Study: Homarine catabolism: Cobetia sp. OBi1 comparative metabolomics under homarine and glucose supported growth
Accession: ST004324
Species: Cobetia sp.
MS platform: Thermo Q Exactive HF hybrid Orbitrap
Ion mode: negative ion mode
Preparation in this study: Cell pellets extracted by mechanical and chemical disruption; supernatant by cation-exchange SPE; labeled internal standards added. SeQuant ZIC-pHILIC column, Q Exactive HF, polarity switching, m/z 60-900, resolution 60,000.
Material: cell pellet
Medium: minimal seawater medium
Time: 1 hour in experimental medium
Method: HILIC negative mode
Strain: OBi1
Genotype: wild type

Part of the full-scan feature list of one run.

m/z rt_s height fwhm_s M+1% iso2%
96.976 1042 2.8e5 12 - -
122.035 1042 2.2e5 28 - -
107.024 1042 1.7e5 26 - -
166.061 1042 8.0e4 4 - -
228.089 1042 3.5e4 26 - -
210.078 1042 3.3e4 15 - -
160.062 1042 3.3e4 13 - -
158.934 1047 6.7e4 9 - -
210.059 1048 2.0e5 25 - -
93.020 1048 1.2e5 14 - -
68.024 1048 8.1e4 9 - -
157.007 1048 4.3e4 12 - -
61.017 1049 1.3e5 5 - -
98.966 1049 9.8e4 8 - -
148.112 1049 8.1e4 18 - -
146.024 1049 7.8e4 14 - -
212.132 1049 5.5e4 41 - -
134.046 1049 3.9e4 17 - -
120.030 1049 3.8e4 8 - -
96.976 1050 2.7e5 7 - -
137.940 1050 2.4e5 20 - -
212.019 1050 5.4e4 6 - -
212.877 1050 4.7e4 19 - -
227.083 1050 4.7e4 13 - -
188.057 1050 3.2e4 39 - -
107.043 1053 1.6e5 47 - -
61.115 1053 1.2e5 22 - -
140.965 1053 8.9e4 83 - -
61.036 1053 5.9e4 25 - -
61.009 1053 3.9e4 24 - -
156.056 1053 3.2e4 23 - -
98.966 1054 1.0e5 7 - -
61.001 1055 2.4e5 10 - -
260.874 1055 4.2e4 10 - -
227.086 1055 4.1e4 19 - -
96.976 1058 2.7e5 5 - -
238.892 1058 1.6e5 10 - -
135.019 1058 3.0e4 26 - -
129.038 1062 4.1e4 81 - -
154.061 1062 3.2e4 18 - -
232.924 1063 1.1e5 245 - -
96.976 1064 2.8e5 8 - -
93.020 1064 5.7e4 16 - -
135.030 1064 3.6e4 20 - -
193.073 1064 3.1e4 20 - -
76.987 1065 8.8e4 17 - -
122.035 1066 2.8e5 13 - -
130.040 1066 2.3e5 8 - -
175.062 1066 1.4e5 21 - -
147.067 1066 1.2e5 19 - -
144.056 1066 9.5e4 10 - -
107.933 1066 7.8e4 131 - -
161.046 1066 6.9e4 11 - -
187.062 1066 6.7e4 11 - -
173.083 1066 6.2e4 10 - -
120.019 1066 4.9e4 12 - -
191.057 1066 4.2e4 29 - -
146.054 1066 3.6e4 20 - -
158.046 1066 3.5e4 20 - -
227.057 1066 3.4e4 40 - -
115.029 1066 3.0e4 9 - -
126.030 1066 3.0e4 25 - -
131.035 1067 2.5e5 8 - -
90.009 1067 1.4e5 7 - -
116.024 1067 8.2e4 9 - -
61.027 1067 6.2e4 30 - -
133.040 1067 5.0e4 26 - -
135.055 1067 4.9e4 17 - -
119.060 1067 4.2e4 15 - -
210.078 1067 4.1e4 9 - -
161.083 1067 3.7e4 28 - -
139.975 1067 3.5e4 12 - -
123.008 1067 3.3e4 31 - -
196.062 1067 3.0e4 9 - -
98.966 1068 1.1e5 7 - -
203.093 1068 3.0e4 35 - -
212.019 1069 4.1e4 10 - -
155.946 1069 3.6e4 23 - -
146.035 1070 6.9e4 10 - -
104.024 1070 4.9e4 21 - -
204.089 1070 4.0e4 22 - -
137.046 1070 3.4e4 9 - -
162.078 1070 3.0e4 24 - -
140.965 1071 9.6e4 19 - -
61.017 1073 9.1e4 9 - -
96.976 1074 2.6e5 9 - -
146.045 1074 1.3e5 4 - -
141.066 1074 7.7e4 8 - -
127.896 1074 4.5e4 104 - -
208.934 1074 4.1e4 14 - -
143.915 1074 3.0e4 28 - -
220.936 1075 4.0e4 36 - -
61.001 1076 2.4e5 4 - -
122.035 1076 1.9e5 6 - -
92.032 1076 3.4e4 38 - -
102.988 1076 3.0e4 12 - -
111.936 1077 3.7e4 72 - -
227.087 1078 3.9e4 28 - -
329.031 1078 3.0e4 10 - -
61.009 1080 4.1e4 14 - -
224.930 1083 4.2e4 50 - -
96.976 1084 2.7e5 11 - -
122.035 1084 1.5e5 5 - -
145.097 1084 9.8e4 26 - -
280.904 1084 3.0e4 11 - -
122.035 1088 2.5e5 4 - -
98.024 1088 2.2e5 129 - -
142.050 1088 7.5e4 43 - -
107.037 1088 3.7e4 10 - -
112.003 1088 3.7e4 10 - -
180.077 1088 3.0e4 13 - -
139.937 1089 5.6e4 98 - -
227.202 1091 3.2e4 32 - -
122.035 1095 2.1e5 5 - -
115.039 1097 9.4e4 125 - -
88.987 1098 1.2e5 50 - -
169.098 1098 3.5e4 61 - -
118.926 1098 3.1e4 7 - -
98.966 1099 1.1e5 11 - -
125.899 1099 8.5e4 53 - -
61.027 1099 7.1e4 23 - -
61.001 1100 2.4e5 6 - -
93.020 1100 8.3e4 10 - -
212.018 1100 6.9e4 21 - -
227.057 1100 3.6e4 79 - -
146.035 1101 9.4e4 18 - -
68.024 1101 6.7e4 12 - -
94.004 1101 6.5e4 20 - -
227.088 1101 5.0e4 17 - -
183.004 1101 3.6e4 24 - -
170.027 1101 3.0e4 19 - -
118.941 1102 2.1e5 15 - -
146.045 1102 1.0e5 8 - -
158.934 1102 6.8e4 14 - -
141.066 1102 6.3e4 13 - -
178.062 1102 5.1e4 49 - -
224.906 1102 4.7e4 10 - -
183.067 1102 4.1e4 20 - -
99.055 1102 3.9e4 14 - -
156.996 1102 3.3e4 12 - -
258.081 1102 3.3e4 39 - -
136.939 1102 3.2e4 15 - -
80.011 1103 1.0e5 183 - -
109.941 1103 6.4e4 96 - -
61.009 1103 5.1e4 30 - -
171.019 1103 4.1e4 136 - -
146.024 1104 1.2e5 20 - -
98.966 1104 1.1e5 10 - -
157.011 1104 7.8e4 24 - -
120.030 1104 3.8e4 7 - -
276.932 1104 3.8e4 19 - -
121.051 1105 2.7e5 47 - -
66.009 1105 2.4e5 11 - -
108.019 1105 2.3e5 11 - -
107.043 1105 2.3e5 24 - -
149.046 1105 2.0e5 12 - -
76.987 1105 1.7e5 5 - -
65.997 1105 1.4e5 15 - -
76.003 1105 1.2e5 10 - -
84.019 1105 1.1e5 17 - -
173.046 1105 1.1e5 12 - -
89.013 1105 8.0e4 14 - -
166.061 1105 7.6e4 24 - -
104.024 1105 7.3e4 14 - -
137.046 1105 6.8e4 10 - -
138.030 1105 6.7e4 15 - -
200.057 1105 5.1e4 8 - -
126.030 1105 5.1e4 25 - -
94.040 1105 4.7e4 21 - -
112.003 1105 4.6e4 22 - -
97.003 1105 4.1e4 14 - -
79.029 1105 4.0e4 9 - -
146.054 1105 3.8e4 22 - -
167.057 1105 3.8e4 25 - -
199.062 1105 3.5e4 15 - -
191.093 1105 3.5e4 34 - -
203.093 1105 3.5e4 6 - -
176.046 1105 3.3e4 23 - -
241.085 1105 3.1e4 7 - -
190.062 1105 3.0e4 8 - -
124.051 1106 1.7e5 34 - -
96.008 1106 1.3e5 47 - -
69.008 1106 1.3e5 10 - -
165.077 1106 6.2e4 17 - -
96.019 1106 4.1e4 27 - -
141.030 1106 4.0e4 36 - -
132.019 1106 3.7e4 12 - -
93.045 1106 3.7e4 19 - -
115.050 1106 3.3e4 11 - -
158.072 1106 3.3e4 10 - -
186.933 1106 3.0e4 87 - -
133.051 1107 1.9e5 14 - -
172.062 1107 7.8e4 14 - -
120.019 1107 7.4e4 17 - -
133.059 1107 6.3e4 17 - -
158.046 1107 5.6e4 13 - -
200.094 1107 4.3e4 20 - -
147.030 1107 3.8e4 20 - -
185.083 1107 3.7e4 23 - -
243.100 1107 3.2e4 28 - -
139.014 1107 3.2e4 24 - -
119.035 1107 3.0e4 19 - -
90.009 1108 1.8e5 17 - -
138.066 1108 1.6e5 33 - -
146.072 1108 9.3e4 17 - -
202.073 1108 9.1e4 15 - -
128.009 1108 5.3e4 34 - -
199.073 1108 4.0e4 11 - -
162.078 1108 3.5e4 53 - -
115.029 1108 3.2e4 12 - -
204.089 1108 3.2e4 10 - -
174.078 1108 3.0e4 15 - -
74.993 1109 2.2e5 109 - -
184.937 1109 7.0e4 81 - -
136.948 1109 3.9e4 59 - -
61.010 1109 3.5e4 5 - -
116.071 1109 3.4e4 4 - -
126.019 1109 3.1e4 17 - -
138.940 1109 3.0e4 36 - -
151.062 1110 4.8e4 34 - -
156.056 1110 4.1e4 61 - -
392.864 1110 3.5e4 11 - -
155.045 1110 3.4e4 57 - -
140.965 1111 1.3e5 36 - -
122.967 1113 1.1e5 164 - -
212.132 1113 6.0e4 44 - -
102.019 1113 3.3e4 25 - -
123.008 1113 3.3e4 27 - -
61.116 1114 1.1e5 16 - -
61.036 1114 5.2e4 26 - -
99.044 1114 3.4e4 80 - -
132.983 1114 3.1e4 34 - -
93.019 1115 3.3e4 8 - -
78.972 1116 3.1e4 20 - -
227.091 1117 4.4e4 21 - -
96.976 1121 2.7e5 8 - -
124.051 1121 1.3e5 6 - -
149.035 1121 3.6e4 14 - -
61.017 1123 1.4e5 14 - -
212.016 1123 4.3e4 14 - -
143.107 1124 9.9e4 165 - -
94.994 1125 3.0e4 8 - -
225.089 1125 3.0e4 15 - -
214.081 1126 1.8e5 9 - -
224.915 1126 3.3e4 146 - -
98.966 1127 1.0e5 19 - -
93.019 1127 3.5e4 21 - -
102.988 1127 3.1e4 51 - -
174.946 1127 3.0e4 67 - -
96.976 1128 2.8e5 8 - -
147.067 1128 1.3e5 14 - -
119.024 1128 9.0e4 40 - -
61.027 1128 5.5e4 23 - -
176.046 1128 4.6e4 9 - -
97.003 1128 3.6e4 27 - -
176.082 1128 3.1e4 16 - -
80.024 1128 3.0e4 7 - -
124.051 1129 1.6e5 7 - -
61.008 1129 5.0e4 14 - -
61.004 1131 4.5e4 30 - -
91.021 1132 2.3e5 83 - -
61.017 1133 1.1e5 6 - -
122.035 1135 2.8e5 11 - -
107.043 1135 2.0e5 30 16 -
151.051 1135 5.8e4 31 - -
147.030 1135 3.9e4 26 - -
203.093 1135 3.5e4 25 - -
115.029 1136 3.1e4 35 - -
61.009 1137 3.5e4 16 - -
61.001 1138 2.4e5 6 - -
98.966 1138 1.3e5 9 - -
146.045 1138 8.2e4 7 - -
61.115 1139 8.6e4 18 - -
131.082 1139 5.6e4 28 - -
272.883 1139 3.4e4 8 - -
205.094 1140 1.1e5 30 - -
195.086 1140 5.8e4 8 - -
187.070 1140 4.0e4 20 - -
93.019 1141 3.1e4 12 - -
311.059 1143 3.4e4 30 - -
98.966 1144 1.1e5 8 - -
228.070 1144 1.0e5 10 - -
99.044 1144 3.2e4 62 - -
138.093 1145 1.1e5 29 - -
157.011 1145 7.8e4 30 - -
227.088 1145 4.1e4 65 - -
265.148 1146 1.4e5 13 - -
514.284 1146 6.1e4 13 - -
245.087 1146 5.3e4 34 - -
156.996 1147 4.9e4 9 - -
200.094 1148 3.3e4 17 - -
221.154 1148 3.1e4 20 - -
182.109 1149 3.1e4 30 - -
122.035 1150 2.6e5 18 - -
94.004 1150 5.1e4 10 - -
320.896 1151 3.0e4 29 - -
96.976 1152 2.6e5 15 - -
358.881 1152 3.1e4 21 - -
123.008 1153 3.0e4 17 - -
116.071 1155 3.2e4 66 - -
200.997 1156 7.9e4 208 - -
235.121 1156 4.0e4 37 - -
176.046 1156 3.5e4 13 - -
96.976 1158 2.7e5 10 - -
98.966 1158 1.1e5 16 - -
61.027 1158 5.3e4 37 - -
157.086 1158 3.0e4 8 - -
61.001 1160 2.4e5 12 - -
172.007 1161 3.9e4 25 - -
61.115 1163 1.4e5 5 - -
211.277 1163 4.5e4 20 - -
134.972 1163 3.1e4 27 - -
212.134 1166 4.4e4 30 - -
224.906 1166 3.9e4 14 - -
272.884 1166 3.3e4 12 - -
146.045 1167 2.0e5 5 - -
98.955 1167 2.0e5 4 - -
98.966 1167 1.8e5 8 - -
156.996 1167 1.2e5 5 - -
141.066 1167 1.2e5 4 - -
61.017 1167 1.1e5 8 - -
158.934 1167 9.6e4 7 - -
125.899 1167 9.5e4 23 - -
115.003 1167 6.8e4 10 - -
94.003 1167 5.0e4 7 - -
136.939 1167 3.9e4 9 - -
61.009 1168 4.3e4 57 - -
107.037 1168 3.3e4 10 - -
61.027 1169 5.2e4 46 - -
96.019 1169 3.2e4 11 - -
61.115 1170 8.3e4 8 - -
68.024 1170 3.1e4 28 - -
61.017 1171 1.5e5 7 - -
212.238 1172 3.2e4 9 - -
122.035 1173 2.3e5 5 - -
310.878 1173 3.7e4 76 - -
96.976 1174 2.7e5 16 - -
157.011 1174 6.4e4 23 - -
262.908 1174 3.5e4 14 - -
91.039 1175 3.5e4 66 - -
176.941 1175 3.0e4 36 - -
122.967 1177 1.2e5 84 - -
108.044 1177 3.5e4 18 - -
132.983 1178 3.4e4 80 - -
99.055 1178 3.2e4 16 - -
96.976 1182 2.4e5 9 - -
146.035 1188 7.9e4 17 - -
232.084 1188 3.2e4 14 - -
164.065 1188 3.1e4 17 - -
132.039 1188 3.0e4 14 - -
142.040 1189 4.4e4 8 - -
172.976 1189 3.0e4 24 - -
177.041 1190 3.3e4 17 - -
158.035 1190 3.2e4 18 - -
207.088 1190 3.1e4 25 - -
96.976 1191 2.3e5 4 - -
68.024 1192 3.9e4 23 - -
158.072 1192 3.0e4 29 - -
93.020 1196 3.9e4 22 - -
183.004 1196 3.1e4 8 - -
94.994 1196 3.0e4 24 - -
98.024 1197 2.8e5 110 - -
143.035 1197 4.0e4 8 - -
97.040 1198 2.3e5 112 - -
157.011 1198 6.5e4 20 - -
108.056 1198 6.2e4 37 - -
211.277 1198 3.9e4 20 - -
146.097 1199 3.0e4 37 - -
212.016 1200 4.2e4 13 - -
200.057 1200 4.0e4 22 - -
181.958 1200 3.4e4 30 - -
152.046 1201 1.1e5 14 - -
99.008 1201 7.5e4 241 - -
96.976 1205 2.7e5 27 - -
99.044 1205 3.4e4 121 - -
122.967 1206 1.2e5 12 - -
99.019 1207 2.9e5 27 - -
124.051 1207 2.4e5 80 - -
76.987 1207 2.3e5 15 - -
151.051 1207 8.0e4 6 - -
218.068 1207 5.3e4 16 - -
107.037 1207 4.8e4 8 - -
230.105 1207 4.6e4 11 - -
169.051 1207 4.3e4 15 - -
95.060 1207 4.2e4 7 - -
148.062 1207 4.1e4 19 - -
185.046 1207 3.8e4 23 - -
121.059 1207 3.6e4 44 - -
132.039 1207 3.3e4 23 - -
123.067 1207 3.3e4 12 - -
183.004 1207 3.0e4 19 - -
203.057 1207 3.0e4 19 - -
61.001 1209 2.5e5 18 - -
128.034 1210 2.8e5 9 - -
265.148 1210 2.3e5 3 - -
514.285 1210 1.6e5 3 - -
140.965 1210 1.4e5 105 - -
414.846 1210 3.1e4 20 - -
146.045 1211 3.7e4 9 - -
129.018 1211 3.0e4 52 - -
